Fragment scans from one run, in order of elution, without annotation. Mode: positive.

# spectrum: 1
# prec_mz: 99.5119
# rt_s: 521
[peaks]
- 96.0085 (9999)
- 97.0089 (6811)
- 98.0022 (5795)
- 86.9994 (5073)
- 87.9994 (4348)

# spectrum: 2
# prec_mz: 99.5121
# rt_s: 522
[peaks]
- 97.0106 (9999)
- 88.0048 (3960)
- 87.0051 (3020)
- 92.9491 (1999)
- 98.0104 (1804)
- 89.0029 (1294)

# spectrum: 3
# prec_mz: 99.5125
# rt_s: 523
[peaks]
- 88.0058 (9999)
- 96.9909 (1991)
- 98.0072 (1389)
- 96.0075 (1157)
- 97.1151 (972)
- 74.9360 (833)

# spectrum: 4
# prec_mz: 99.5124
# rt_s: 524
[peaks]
- 88.0031 (9999)
- 97.0067 (9667)
- 87.0023 (3955)
- 88.0306 (1867)

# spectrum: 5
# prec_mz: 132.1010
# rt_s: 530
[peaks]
- 109.0175 (9999)
- 112.0187 (9203)
- 88.0029 (6430)
- 120.0255 (6191)
- 132.0971 (6030)
- 111.0182 (5952)
- 78.9994 (5161)
- 98.0046 (4365)
- 101.0096 (3491)
- 100.0104 (2856)
- 97.0122 (2778)
- 100.9411 (2539)
- 115.9611 (2221)
- 121.0244 (2221)
- 87.0959 (2142)
- 121.9646 (1904)
- 116.9694 (1666)
- 94.9446 (1587)

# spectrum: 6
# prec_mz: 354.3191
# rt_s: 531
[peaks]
- 331.3049 (9999)
- 99.0619 (2689)
- 332.3036 (2115)
- 349.3063 (1970)
- 75.0243 (1649)
- 297.2560 (1613)
- 113.1359 (1362)
- 331.8848 (1290)
- 133.0862 (1218)
- 267.8857 (1218)
- 88.0670 (1183)
- 230.1308 (1147)
- 310.3229 (1075)
- 91.0572 (1039)
- 211.1463 (1039)
- 97.1017 (1003)
- 324.8260 (1003)
- 147.0833 (968)

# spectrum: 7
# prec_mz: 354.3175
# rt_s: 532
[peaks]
- 354.3174 (9999)
- 331.3023 (8344)
- 332.3088 (3091)
- 117.0731 (1387)
- 349.3136 (1338)
- 313.2860 (1241)
- 331.2165 (925)
- 334.1027 (876)
- 98.1034 (730)
- 314.2835 (681)
- 337.1615 (657)
- 147.0839 (632)
- 148.0914 (632)
- 339.8996 (632)
- 95.0198 (584)
- 99.0664 (584)
- 352.3517 (584)
- 151.1083 (560)

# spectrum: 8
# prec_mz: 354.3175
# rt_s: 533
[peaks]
- 354.3185 (9999)
- 331.2985 (3857)
- 313.2934 (3408)
- 131.0900 (1929)
- 147.0782 (1749)
- 285.3100 (1659)
- 319.0861 (1659)
- 201.0262 (1614)
- 260.8053 (1479)
- 296.2800 (1390)
- 121.0311 (1345)
- 76.0292 (1166)
- 281.1302 (1076)
- 225.0727 (897)
- 105.0703 (852)
- 230.1330 (762)
- 314.2980 (762)
- 349.8912 (762)

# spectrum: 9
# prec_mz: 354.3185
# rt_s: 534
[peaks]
- 331.3019 (9999)
- 354.3199 (8964)
- 332.3148 (2863)
- 131.0879 (2759)
- 331.2668 (1432)
- 148.0849 (1194)
- 230.1393 (1114)
- 95.0141 (1034)
- 167.1801 (1008)
- 259.9860 (875)
- 93.0357 (849)
- 275.0703 (849)
- 333.2968 (849)
- 350.3076 (849)
- 111.0612 (822)
- 77.0054 (796)
- 161.0819 (743)
- 331.7989 (743)

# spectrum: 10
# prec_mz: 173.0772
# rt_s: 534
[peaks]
- 173.0788 (9999)
- 101.9466 (1142)
- 112.0797 (831)
- 126.9722 (831)
- 85.9442 (692)
- 146.9754 (692)
- 166.0379 (554)
- 130.9288 (484)
- 143.9757 (484)

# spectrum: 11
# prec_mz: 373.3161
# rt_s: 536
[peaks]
- 373.3147 (9999)
- 357.0710 (1111)
- 285.0078 (948)
- 331.2609 (817)
- 357.3156 (784)
- 155.1253 (719)
- 280.9069 (686)
- 121.0298 (523)
- 292.1334 (490)
- 371.4276 (457)
- 216.1789 (425)
- 321.8022 (392)
- 371.2442 (392)

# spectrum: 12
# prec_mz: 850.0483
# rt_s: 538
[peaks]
- 808.0013 (9999)
- 850.0398 (5161)
- 808.9871 (2048)
- 695.9898 (1144)
- 675.9834 (1037)
- 668.5781 (1011)
- 316.9279 (771)
- 562.6884 (771)
- 563.9757 (745)
- 261.0436 (691)
- 204.8986 (665)
- 410.9949 (665)
- 806.0764 (665)
- 651.5480 (638)
- 710.7462 (638)
- 249.9055 (612)
- 486.2506 (612)
- 495.9497 (612)

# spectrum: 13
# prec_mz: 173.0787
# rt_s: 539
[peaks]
- 173.0788 (9999)
- 149.9366 (2156)
- 142.9530 (1235)
- 127.9734 (890)
- 155.9827 (890)
- 148.9583 (804)
- 151.9299 (804)
- 87.0426 (603)
- 153.0910 (603)
- 167.9714 (603)
- 155.9601 (460)

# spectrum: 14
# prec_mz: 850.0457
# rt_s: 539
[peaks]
- 807.9991 (9999)
- 675.9749 (1769)
- 809.0031 (1754)
- 850.0490 (1400)
- 254.9707 (1123)
- 563.9658 (877)
- 651.5350 (600)
- 123.0396 (569)
- 228.9266 (538)
- 807.7947 (538)
- 807.9213 (538)
- 313.2737 (523)
- 346.9800 (477)
- 471.0090 (477)
- 677.0068 (477)
- 810.0055 (477)
- 436.9369 (431)
- 543.9653 (431)

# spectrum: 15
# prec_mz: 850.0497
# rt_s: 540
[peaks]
- 807.9938 (9999)
- 850.0515 (3779)
- 808.9969 (2707)
- 652.4614 (1099)
- 809.0422 (1072)
- 317.9385 (1019)
- 227.9252 (965)
- 675.9738 (831)
- 366.0725 (804)
- 653.0450 (804)
- 682.0986 (751)
- 411.2246 (724)
- 501.6809 (724)
- 578.5226 (724)
- 184.0704 (697)
- 651.5298 (697)
- 669.5930 (697)
- 729.5209 (697)

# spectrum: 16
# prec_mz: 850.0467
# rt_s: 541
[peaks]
- 808.0083 (9999)
- 850.0474 (6713)
- 808.9963 (4760)
- 675.9837 (2214)
- 471.9604 (1402)
- 780.6882 (1218)
- 347.2369 (1181)
- 358.9113 (1181)
- 282.0083 (1144)
- 811.0499 (1144)
- 563.9769 (1070)
- 695.9897 (1033)
- 237.1027 (996)
- 485.3475 (996)
- 664.4603 (996)
- 652.5622 (959)
- 399.2069 (922)
- 411.9491 (922)

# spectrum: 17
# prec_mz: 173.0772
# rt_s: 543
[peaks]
- 173.0803 (9999)
- 154.9643 (717)
- 155.9716 (565)
- 125.9608 (478)
- 131.9248 (456)
- 111.9343 (435)
- 151.9339 (435)
- 81.0695 (283)
- 132.9309 (283)

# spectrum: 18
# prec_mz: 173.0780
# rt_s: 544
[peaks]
- 173.0802 (9999)
- 131.9493 (1231)
- 155.9660 (779)
- 118.9672 (678)
- 156.9769 (628)
- 155.1047 (603)
- 154.9592 (528)
- 139.1475 (452)
- 169.9780 (352)

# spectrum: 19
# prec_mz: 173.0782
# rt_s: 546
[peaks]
- 173.0783 (9999)
- 87.1042 (972)
- 155.9755 (903)
- 148.9536 (729)
- 154.9698 (729)

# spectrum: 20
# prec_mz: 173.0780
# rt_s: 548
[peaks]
- 173.0798 (9999)
- 133.9290 (1115)
- 142.9577 (1047)
- 151.9412 (980)
- 86.0636 (912)
- 106.0745 (845)
- 112.0867 (777)
- 90.9048 (574)
- 150.8994 (540)

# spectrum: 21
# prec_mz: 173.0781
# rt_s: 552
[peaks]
- 173.0800 (9999)
- 149.9415 (1897)
- 87.0429 (1254)
- 115.0792 (933)
- 107.9510 (900)
- 133.9264 (740)
- 155.9760 (643)
- 154.9684 (611)
- 140.9539 (482)
- 141.9792 (354)

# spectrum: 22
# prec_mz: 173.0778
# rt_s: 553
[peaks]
- 173.0791 (9999)
- 131.0589 (1150)
- 150.0153 (975)
- 150.9370 (732)
- 153.9359 (732)
- 131.9286 (697)
- 168.9451 (697)
- 137.9566 (383)

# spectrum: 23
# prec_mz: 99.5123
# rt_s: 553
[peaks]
- 97.0294 (9999)
- 97.0094 (9247)
- 98.0089 (7997)
- 88.0029 (4250)

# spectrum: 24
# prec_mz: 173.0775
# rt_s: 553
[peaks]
- 173.0757 (9999)
- 130.0658 (1241)
- 153.9571 (745)
- 130.9294 (638)
- 160.9503 (425)

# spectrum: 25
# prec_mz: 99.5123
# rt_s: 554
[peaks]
- 97.0099 (9999)
- 88.0042 (6308)
- 98.0092 (1262)
- 89.0014 (874)

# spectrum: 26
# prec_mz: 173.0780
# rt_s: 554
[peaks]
- 173.0768 (9999)
- 117.9415 (1245)
- 149.9419 (1203)
- 113.9353 (996)
- 130.9303 (996)
- 134.0520 (996)
- 114.9420 (788)
- 96.9369 (581)

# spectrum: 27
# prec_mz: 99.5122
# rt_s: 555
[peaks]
- 97.0090 (9999)
- 88.0043 (6933)
- 98.0045 (5341)

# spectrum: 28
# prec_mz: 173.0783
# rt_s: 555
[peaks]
- 173.0788 (9999)
- 155.1074 (1226)
- 143.9718 (944)
- 157.9762 (944)
- 133.9291 (896)
- 151.9475 (707)
- 149.9726 (519)

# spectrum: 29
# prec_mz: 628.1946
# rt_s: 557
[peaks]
- 371.1019 (9999)
- 223.0656 (7114)
- 355.0677 (6899)
- 299.0607 (5746)
- 285.0113 (3740)
- 225.0426 (3654)
- 372.0977 (3161)
- 224.0685 (2905)
- 357.0688 (2905)
- 359.0276 (2629)
- 445.1227 (2478)
- 356.0705 (2073)
- 300.0590 (1517)
- 286.0120 (1389)
- 281.0471 (1282)
- 209.0136 (1239)
- 167.0532 (1218)
- 226.0396 (1175)

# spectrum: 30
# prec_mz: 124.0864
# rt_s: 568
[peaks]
- 124.0864 (9999)
- 123.0912 (1257)
- 123.0527 (1228)
- 123.9648 (606)
- 124.0317 (296)
- 124.0554 (296)
- 123.1184 (207)

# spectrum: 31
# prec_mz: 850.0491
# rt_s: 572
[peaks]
- 808.0034 (9999)
- 850.0389 (2595)
- 809.0086 (2468)
- 675.9831 (1799)
- 564.9601 (1208)
- 479.3627 (1157)
- 280.8596 (1105)
- 651.5367 (1054)
- 693.9619 (874)
- 269.9323 (848)
- 446.1379 (771)
- 184.0748 (745)
- 250.9089 (720)
- 342.7580 (720)
- 233.9914 (694)
- 179.1085 (668)
- 337.2211 (668)
- 391.9647 (643)

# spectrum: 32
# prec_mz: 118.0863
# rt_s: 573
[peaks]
- 118.0850 (9999)
- 94.9450 (741)

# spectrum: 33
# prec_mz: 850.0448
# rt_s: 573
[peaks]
- 808.0063 (9999)
- 850.0458 (7089)
- 809.0049 (5688)
- 245.9383 (2385)
- 523.9583 (1503)
- 655.9753 (1111)
- 651.5312 (1078)
- 675.9651 (1078)
- 269.9351 (1013)
- 383.2490 (1013)
- 652.5448 (1013)
- 313.2746 (980)
- 656.4628 (980)
- 140.0654 (948)
- 153.9891 (948)
- 299.2544 (948)
- 305.9937 (915)
- 560.9421 (882)

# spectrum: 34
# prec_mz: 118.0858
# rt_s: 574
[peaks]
- 118.0869 (9999)
- 116.9731 (3481)
- 117.9604 (1091)
- 117.9759 (675)
- 118.0182 (545)

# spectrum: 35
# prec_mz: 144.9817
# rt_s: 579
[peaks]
- 121.9650 (9999)
- 144.9809 (8437)
- 131.9646 (1534)
- 115.9658 (944)
- 117.0712 (826)
- 102.0640 (649)
- 104.0395 (590)
- 119.9750 (531)
- 116.9606 (442)

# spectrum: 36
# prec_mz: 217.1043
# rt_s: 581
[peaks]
- 217.1049 (9999)
- 151.9390 (2031)
- 176.9529 (1468)
- 135.9223 (1250)
- 127.0656 (750)
- 153.9334 (750)
- 182.9664 (750)
- 202.9502 (750)
- 120.9135 (719)
- 134.9322 (719)
- 177.9521 (687)
- 192.9612 (656)

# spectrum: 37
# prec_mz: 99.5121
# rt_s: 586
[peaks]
- 78.9993 (9999)
- 88.0033 (9999)
- 96.0084 (8378)
- 74.9351 (4594)

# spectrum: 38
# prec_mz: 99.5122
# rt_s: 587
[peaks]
- 99.5133 (9999)
- 97.0088 (3769)
- 88.5050 (1394)
- 97.5137 (1352)
- 74.9367 (697)

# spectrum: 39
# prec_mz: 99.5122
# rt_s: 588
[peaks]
- 97.0103 (9999)
- 78.9997 (3303)
- 96.0090 (2590)
- 89.0008 (2053)

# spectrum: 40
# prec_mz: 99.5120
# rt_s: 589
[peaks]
- 97.0087 (9999)
- 88.0027 (4484)
- 78.9986 (1838)
- 98.0070 (1544)

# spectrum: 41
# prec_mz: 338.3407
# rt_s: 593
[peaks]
- 338.3423 (9999)
- 254.2495 (1946)
- 172.9879 (1855)
- 107.0881 (1720)
- 111.1113 (1402)
- 336.1591 (1131)
- 123.0818 (1086)
- 220.2138 (995)
- 249.9057 (995)
- 121.1013 (950)
- 220.1345 (950)
- 296.2952 (950)
- 187.9596 (905)
- 300.8008 (905)
- 184.8873 (724)
- 198.8811 (633)
- 335.9113 (633)

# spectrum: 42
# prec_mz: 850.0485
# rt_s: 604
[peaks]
- 808.0020 (9999)
- 808.9933 (2688)
- 675.9862 (1333)
- 809.9943 (978)
- 706.2750 (956)
- 651.5341 (845)
- 234.9661 (800)
- 82.9440 (711)
- 170.0906 (689)
- 431.9654 (666)
- 807.9133 (644)
- 326.8195 (622)
- 523.9551 (622)
- 812.3306 (622)
- 832.4780 (600)
- 132.9961 (578)
- 185.9856 (578)
- 186.9921 (578)

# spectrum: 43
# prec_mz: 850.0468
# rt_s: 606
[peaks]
- 808.0054 (9999)
- 850.0513 (2981)
- 675.9769 (952)
- 184.0736 (882)
- 696.0060 (670)
- 809.0081 (635)
- 213.1137 (582)
- 808.3417 (582)
- 242.9794 (529)
- 168.0712 (511)
- 283.9935 (511)
- 564.4897 (511)
- 569.6440 (511)
- 566.3207 (476)
- 843.6520 (476)
- 168.9542 (459)
- 809.9782 (459)
- 319.9319 (441)

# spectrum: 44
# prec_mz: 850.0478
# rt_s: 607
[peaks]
- 807.9970 (9999)
- 808.9918 (1615)
- 675.9756 (1432)
- 348.9770 (1063)
- 807.8959 (900)
- 635.9595 (879)
- 251.9935 (736)
- 415.1002 (695)
- 186.1334 (654)
- 524.9460 (654)
- 349.2994 (634)
- 471.9533 (613)
- 827.4940 (613)
- 197.0708 (593)
- 508.1884 (572)
- 609.7267 (572)
- 399.7603 (552)
- 209.8786 (532)

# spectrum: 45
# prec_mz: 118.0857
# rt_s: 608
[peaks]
- 118.0853 (9999)
- 94.9420 (1047)

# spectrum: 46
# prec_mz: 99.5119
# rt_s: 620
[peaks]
- 88.0045 (9999)
- 97.0078 (8349)
- 78.9998 (3195)
- 90.0018 (2680)
- 98.0070 (2578)
- 74.9364 (2062)
- 92.9469 (2062)

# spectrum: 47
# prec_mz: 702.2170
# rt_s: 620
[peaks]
- 355.0694 (9999)
- 371.1011 (8788)
- 372.1021 (6264)
- 299.0618 (6191)
- 445.1215 (5786)
- 223.0648 (5639)
- 698.9578 (4431)
- 359.0307 (4101)
- 356.0752 (3918)
- 429.0866 (3259)
- 285.0069 (2710)
- 297.0799 (2600)
- 446.1242 (2563)
- 287.0081 (2307)
- 225.0404 (2270)
- 281.0527 (2160)
- 431.0916 (2051)
- 209.0089 (2014)

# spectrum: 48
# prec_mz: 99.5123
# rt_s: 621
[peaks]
- 97.0103 (9999)
- 88.0049 (6396)
- 98.0065 (2671)
- 89.0020 (2112)
- 78.9992 (1802)

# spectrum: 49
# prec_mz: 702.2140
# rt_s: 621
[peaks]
- 371.0959 (9999)
- 223.0661 (8720)
- 355.0666 (7992)
- 225.0432 (6679)
- 299.0578 (6640)
- 226.0407 (5585)
- 359.0293 (5366)
- 445.1221 (4050)
- 372.0951 (3393)
- 285.0049 (3103)
- 447.1176 (3029)
- 702.2178 (2335)
- 356.0737 (2226)
- 429.0907 (2190)
- 698.9612 (2190)
- 698.9252 (2043)
- 167.0555 (1970)
- 281.0499 (1935)

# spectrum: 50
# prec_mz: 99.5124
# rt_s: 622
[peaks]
- 97.0074 (9999)
- 88.0060 (3779)
- 74.9382 (2912)
- 78.9987 (2519)
- 98.0111 (1969)

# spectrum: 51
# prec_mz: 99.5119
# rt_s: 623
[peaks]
- 97.0097 (9999)
- 99.5123 (8617)
- 88.0036 (1936)
- 90.5079 (1244)

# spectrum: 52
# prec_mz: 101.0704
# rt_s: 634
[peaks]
- 101.0712 (9999)
- 97.9903 (882)

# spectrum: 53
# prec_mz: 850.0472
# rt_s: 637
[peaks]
- 808.0040 (9999)
- 850.0408 (2605)
- 809.0110 (1542)
- 563.9600 (1394)
- 655.9813 (1101)
- 675.9733 (991)
- 651.5270 (936)
- 184.8851 (734)
- 451.9633 (734)
- 695.9948 (734)
- 180.9819 (697)
- 627.8362 (624)
- 248.8998 (569)
- 350.0074 (569)
- 286.9919 (550)
- 352.0245 (550)
- 442.6857 (550)
- 805.1379 (532)

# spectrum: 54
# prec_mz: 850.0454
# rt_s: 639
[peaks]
- 807.9989 (9999)
- 850.0503 (2359)
- 809.0161 (1579)
- 651.5464 (1060)
- 675.6260 (940)
- 197.9669 (860)
- 254.0878 (860)
- 655.9777 (860)
- 693.9791 (780)
- 846.6853 (740)
- 502.1674 (700)
- 836.8058 (700)
- 457.7061 (640)
- 742.1034 (640)
- 845.8258 (640)
- 271.9259 (620)
- 185.0132 (600)
- 650.9731 (600)

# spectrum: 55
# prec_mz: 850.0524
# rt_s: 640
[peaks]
- 808.0046 (9999)
- 850.0464 (3964)
- 809.0075 (1799)
- 184.0724 (780)
- 675.9895 (685)
- 810.0170 (637)
- 344.7705 (589)
- 451.9614 (589)
- 354.2263 (573)
- 247.0077 (557)
- 470.7128 (510)
- 706.0902 (494)
- 661.5983 (478)
- 681.0901 (478)
- 191.0314 (462)
- 348.9736 (462)
- 396.7129 (462)
- 440.9968 (462)

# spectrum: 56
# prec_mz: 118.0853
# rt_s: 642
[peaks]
- 118.0860 (9999)
- 117.9606 (2773)
- 116.9702 (1680)
- 117.8734 (533)
- 117.1013 (427)

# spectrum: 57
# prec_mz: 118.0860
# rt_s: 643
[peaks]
- 118.0846 (9999)
- 76.9313 (509)

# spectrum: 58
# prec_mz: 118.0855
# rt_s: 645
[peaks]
- 118.0851 (9999)
- 97.9530 (1130)

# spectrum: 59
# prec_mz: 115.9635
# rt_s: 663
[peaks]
- 115.9622 (9999)
- 74.9369 (2666)
- 91.9669 (1372)

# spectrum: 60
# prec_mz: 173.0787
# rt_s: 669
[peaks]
- 173.0757 (9999)
- 151.9405 (2218)
- 125.1444 (1200)
- 149.0371 (909)
- 130.0593 (873)
- 169.9482 (691)
- 133.9350 (582)

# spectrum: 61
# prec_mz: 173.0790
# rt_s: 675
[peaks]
- 173.0781 (9999)
- 156.0987 (987)
- 153.9555 (833)
- 140.0266 (741)
- 158.0734 (525)

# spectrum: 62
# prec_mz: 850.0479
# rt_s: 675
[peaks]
- 808.0054 (9999)
- 850.0461 (3972)
- 87.0452 (1593)
- 808.9980 (1496)
- 660.9116 (979)
- 675.9799 (921)
- 651.5357 (845)
- 814.5331 (825)
- 157.1219 (768)
- 118.0696 (691)
- 653.5161 (672)
- 724.6703 (672)
- 469.3960 (652)
- 609.3439 (652)
- 299.9257 (614)
- 759.5402 (576)
- 367.3236 (557)
- 582.0079 (557)

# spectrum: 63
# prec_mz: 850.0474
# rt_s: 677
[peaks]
- 808.0024 (9999)
- 850.0439 (3881)
- 675.9854 (2265)
- 359.9457 (846)
- 543.9698 (785)
- 234.9646 (770)
- 808.9922 (755)
- 809.0449 (634)
- 537.8702 (574)
- 816.0464 (574)
- 807.8323 (529)
- 529.0629 (483)
- 706.2969 (483)
- 814.3243 (483)
- 190.9052 (468)
- 305.9732 (468)
- 693.9857 (468)
- 571.0372 (453)

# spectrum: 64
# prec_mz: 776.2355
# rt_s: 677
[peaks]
- 371.1019 (9999)
- 299.0623 (8954)
- 355.0703 (8481)
- 445.1193 (4965)
- 693.9920 (4797)
- 359.0301 (4663)
- 223.0646 (4087)
- 429.0865 (3547)
- 372.0954 (3479)
- 503.1067 (3379)
- 356.0672 (3276)
- 776.2249 (3108)
- 285.0092 (3008)
- 184.0765 (2973)
- 281.0510 (2905)
- 225.0392 (2634)
- 224.0620 (2534)
- 225.0594 (2364)

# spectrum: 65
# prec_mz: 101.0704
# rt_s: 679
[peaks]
- 101.0690 (9999)
- 98.0104 (2241)
- 74.9361 (655)
- 89.0008 (529)

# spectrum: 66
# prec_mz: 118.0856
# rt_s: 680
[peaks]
- 118.0854 (9999)
- 116.9737 (1296)
- 117.9607 (1149)
- 116.9915 (636)
- 117.1107 (513)

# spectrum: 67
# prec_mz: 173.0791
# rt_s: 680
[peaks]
- 173.0773 (9999)
- 97.0633 (1040)
- 159.0836 (978)
- 151.9430 (887)
- 118.0653 (765)
- 154.9667 (703)
- 155.0576 (612)

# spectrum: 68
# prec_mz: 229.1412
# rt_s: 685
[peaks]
- 229.1408 (9999)
- 145.9510 (1606)
- 163.9703 (1476)
- 80.9487 (1410)
- 159.0880 (1049)
- 172.0898 (1016)
- 117.9558 (918)
- 87.1000 (787)
- 210.1192 (787)
- 187.9780 (754)
- 142.9918 (688)
- 188.0607 (688)
- 90.9730 (590)
- 204.9963 (590)
- 211.0608 (590)
- 130.0853 (492)
- 189.0944 (492)

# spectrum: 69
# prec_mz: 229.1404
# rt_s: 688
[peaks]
- 229.1382 (9999)
- 186.9806 (2020)
- 148.0837 (1970)
- 211.1309 (1970)
- 162.0896 (1616)
- 149.0945 (1313)
- 149.0686 (1111)
- 201.1052 (1111)
- 145.9557 (1061)
- 163.9635 (959)
- 204.9902 (959)
- 153.1393 (657)

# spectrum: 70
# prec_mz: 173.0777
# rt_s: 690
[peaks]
- 173.0769 (9999)
- 151.9387 (1804)
- 133.9277 (1294)
- 131.0773 (823)
- 131.9272 (549)

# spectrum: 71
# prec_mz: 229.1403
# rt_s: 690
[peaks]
- 229.1404 (9999)
- 186.9814 (2863)
- 211.1325 (2612)
- 163.9658 (2060)
- 145.9526 (1507)
- 204.9909 (1457)
- 119.9716 (1356)
- 143.9975 (1256)
- 162.0139 (1206)
- 148.0900 (1005)
- 187.9826 (1005)

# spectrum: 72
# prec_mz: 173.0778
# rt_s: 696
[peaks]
- 173.0783 (9999)
- 133.9293 (2093)
- 87.0430 (1240)
- 88.0483 (1240)
- 111.0511 (1008)
- 151.9415 (930)
- 166.9494 (620)

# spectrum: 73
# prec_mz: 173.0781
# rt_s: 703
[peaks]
- 173.0760 (9999)
- 76.0252 (1009)
- 151.9357 (980)
- 155.0654 (634)

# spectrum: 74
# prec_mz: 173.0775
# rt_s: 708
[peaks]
- 173.0783 (9999)
- 151.9384 (1843)
- 115.0652 (1521)
- 130.0629 (1474)
- 141.0271 (1106)
- 133.9308 (1060)
- 132.8843 (1014)
- 87.0417 (968)
- 154.1109 (968)
- 131.9288 (507)

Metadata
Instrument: maXis
This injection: run type: blank
Title: CalTech murine model autism study
